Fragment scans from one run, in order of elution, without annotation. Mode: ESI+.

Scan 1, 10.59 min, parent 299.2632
91.056 (31), 95.088 (53), 105.072 (35), 107.088 (56), 109.103 (67), 121.104 (42), 123.119 (62), 133.101 (39), 135.118 (42), 137.132 (31), 141.130 (100), 147.120 (38), 161.136 (31), 163.150 (22), 169.160 (46), 183.177 (21), 245.231 (33), 253.257 (39)

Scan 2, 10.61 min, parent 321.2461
93.072 (47), 95.088 (50), 97.102 (24), 105.072 (57), 107.087 (45), 109.103 (56), 113.061 (33), 121.102 (45), 123.120 (35), 133.104 (51), 135.118 (38), 149.133 (42), 161.136 (29), 165.093 (26), 173.140 (25), 219.214 (22), 287.242 (23), 321.245 (100)

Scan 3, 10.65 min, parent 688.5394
313.124 (2), 321.248 (2), 343.220 (2), 349.239 (5), 350.244 (2), 350.268 (2), 360.797 (2), 363.291 (4), 371.193 (3), 373.239 (10), 377.272 (5), 387.256 (12), 388.258 (3), 389.269 (4), 670.526 (7), 671.529 (5), 686.520 (2), 688.539 (100)

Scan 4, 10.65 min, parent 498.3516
105.072 (9), 128.112 (8), 135.120 (7), 136.064 (69), 137.049 (6), 137.065 (12), 139.051 (5), 144.083 (7), 162.094 (20), 165.026 (5), 170.119 (6), 173.135 (6), 174.114 (9), 197.071 (38), 208.100 (13), 216.125 (10), 356.221 (6), 498.350 (100)

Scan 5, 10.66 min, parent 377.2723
109.101 (10), 115.961 (10), 131.071 (11), 171.122 (11), 178.133 (11), 197.101 (11), 217.094 (11), 258.122 (10), 306.283 (11), 315.301 (15), 317.246 (17), 321.250 (11), 334.312 (11), 343.230 (19), 355.223 (17), 361.333 (14), 373.237 (14), 377.272 (100)

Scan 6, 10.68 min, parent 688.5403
299.275 (2), 321.243 (3), 337.273 (3), 355.224 (3), 363.291 (2), 373.236 (5), 377.271 (10), 387.258 (8), 388.262 (4), 389.271 (2), 391.252 (2), 411.257 (2), 668.516 (2), 670.528 (6), 671.535 (2), 685.546 (3), 686.524 (7), 688.539 (100)

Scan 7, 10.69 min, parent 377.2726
100.081 (12), 109.104 (11), 128.071 (18), 129.074 (12), 131.090 (18), 145.100 (12), 149.132 (12), 172.083 (12), 187.152 (16), 189.171 (15), 258.244 (13), 322.230 (12), 337.211 (14), 342.280 (20), 343.221 (12), 343.288 (13), 362.312 (16), 377.274 (100)

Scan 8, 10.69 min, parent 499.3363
95.088 (6), 105.071 (7), 107.086 (7), 121.105 (6), 133.101 (5), 134.098 (5), 135.083 (5), 135.119 (5), 136.063 (12), 137.048 (100), 138.051 (7), 162.093 (7), 193.157 (5), 197.070 (19), 208.100 (11), 285.258 (6), 303.271 (10), 499.340 (19)

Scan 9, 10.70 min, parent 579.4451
114.093 (35), 128.111 (10), 156.104 (64), 157.106 (5), 202.110 (25), 213.166 (5), 217.158 (15), 227.179 (9), 241.156 (8), 255.174 (7), 259.167 (17), 283.168 (5), 287.199 (11), 301.180 (100), 302.182 (18), 434.368 (18), 435.372 (5), 579.438 (10)

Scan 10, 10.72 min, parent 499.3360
95.085 (6), 105.071 (8), 109.103 (8), 119.087 (8), 121.104 (10), 131.089 (9), 133.105 (8), 135.120 (10), 136.063 (12), 137.048 (100), 138.051 (9), 145.104 (8), 162.094 (8), 197.069 (28), 201.164 (7), 208.101 (13), 303.273 (10), 499.342 (21)

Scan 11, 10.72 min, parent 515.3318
95.088 (12), 105.070 (12), 107.087 (12), 119.088 (9), 133.102 (10), 135.119 (12), 136.016 (10), 147.121 (8), 148.125 (9), 152.057 (20), 153.044 (100), 154.046 (11), 159.119 (15), 173.135 (9), 176.064 (8), 285.265 (10), 303.274 (33), 337.206 (10)

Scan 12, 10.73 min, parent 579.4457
114.093 (27), 128.110 (14), 156.104 (69), 157.107 (6), 161.137 (7), 202.112 (24), 217.159 (10), 218.133 (7), 227.179 (6), 241.157 (7), 255.175 (20), 259.168 (17), 287.201 (10), 301.180 (100), 302.187 (13), 303.270 (5), 434.369 (25), 435.374 (14)

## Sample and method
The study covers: Homo sapiens, Rattus norvegicus
Acquired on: maXis
Preparation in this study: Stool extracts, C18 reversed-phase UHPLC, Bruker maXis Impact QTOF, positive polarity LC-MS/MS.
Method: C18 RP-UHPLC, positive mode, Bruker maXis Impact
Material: stool
Project: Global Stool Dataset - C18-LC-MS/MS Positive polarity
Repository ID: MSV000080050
